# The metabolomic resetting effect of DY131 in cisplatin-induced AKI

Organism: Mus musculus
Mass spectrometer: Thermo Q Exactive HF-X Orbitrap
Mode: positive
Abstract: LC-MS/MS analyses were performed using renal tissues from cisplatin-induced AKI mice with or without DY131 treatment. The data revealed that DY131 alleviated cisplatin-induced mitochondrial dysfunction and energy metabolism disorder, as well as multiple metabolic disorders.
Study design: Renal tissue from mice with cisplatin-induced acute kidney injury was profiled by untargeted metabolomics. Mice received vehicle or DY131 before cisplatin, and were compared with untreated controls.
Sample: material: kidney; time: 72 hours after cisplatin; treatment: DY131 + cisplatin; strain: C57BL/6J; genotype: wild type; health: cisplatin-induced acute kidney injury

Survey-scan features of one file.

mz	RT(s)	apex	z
288.3	484	2.0e5	1
164.0	484	2.0e5	-
244.0	484	4.6e4	-
589.0	484	2.4e4	-
446.0	484	1.9e4	-
269.2	484	1.9e4	-
441.0	484	1.7e4	-
530.8	485	8.0e4	-
220.0	485	7.8e4	-
304.1	485	3.5e4	-
546.0	485	2.8e4	-
117.1	485	2.4e4	-
107.1	485	2.1e4	-
320.0	485	1.6e4	-
175.1	485	1.3e4	-
240.0	486	7.6e4	-
320.1	486	3.6e4	-
444.0	486	1.7e4	-
488.3	486	1.7e4	-
610.2	486	1.1e4	-
290.1	487	1.8e5	-
335.1	487	1.5e5	1
362.1	487	4.8e4	-
334.1	487	3.6e4	-
354.2	487	3.3e4	-
115.1	487	2.2e4	-
536.2	487	1.7e4	-
270.1	487	1.4e4	-
263.1	488	1.8e5	-
321.1	488	7.1e4	1
856.1	488	2.6e4	-
628.1	488	1.7e4	-
292.1	489	2.3e5	-
280.2	489	2.3e4	-
217.1	489	2.2e4	-
302.2	489	1.1e4	-
177.1	490	2.7e4	-
218.1	490	2.1e4	-
255.1	490	1.4e4	-
367.2	491	4.2e4	-
447.1	491	3.1e4	-
313.1	491	2.8e4	-
181.2	492	2.6e4	-
312.2	492	1.6e4	-
288.3	493	2.1e5	-
329.1	493	6.1e4	-
200.1	493	4.0e4	-
180.1	493	2.6e4	-
198.1	493	2.3e4	-
191.2	493	2.2e4	-
425.0	493	6.5e4	-
207.2	493	2.9e4	-
207.1	493	2.2e4	-
399.1	494	1.0e5	-
225.2	494	9.4e4	-
139.1	494	7.6e4	-
370.1	494	7.0e4	-
199.1	495	5.9e4	-
325.1	495	5.9e4	-
240.1	496	2.8e5	-
605.3	496	2.0e5	-
118.1	496	1.8e5	-
140.0	496	1.3e5	-
342.0	496	1.0e5	-
155.1	496	5.3e4	-
304.1	497	2.9e5	-
166.0	497	2.2e5	-
340.0	497	1.0e5	-
427.1	497	9.9e4	-
366.1	497	7.1e4	-
323.2	497	4.5e4	-
99.0	498	2.8e5	-
183.4	498	2.4e5	-
389.1	498	1.6e5	-
106.1	498	8.1e4	-
80.0	498	3.9e4	-
319.2	499	8.8e4	-
261.0	500	9.1e4	-
74.1	501	4.9e4	-
159.1	501	3.6e4	-
238.1	502	6.4e4	-
378.0	503	7.5e4	-
348.1	503	4.3e4	-
318.2	504	1.0e5	-
292.0	504	7.8e4	-
274.2	504	4.9e4	-
305.2	506	3.6e4	-
260.0	506	3.2e4	-
284.2	506	3.0e4	-
164.0	506	2.3e4	-
236.1	506	4.7e4	-
224.1	506	3.2e4	-
256.1	507	1.6e5	-
550.0	507	6.4e4	-
508.0	507	4.1e4	-
179.1	507	1.4e4	-
256.3	508	5.4e4	-
414.2	508	2.7e4	-
324.2	508	2.7e4	-
165.0	509	1.7e5	-
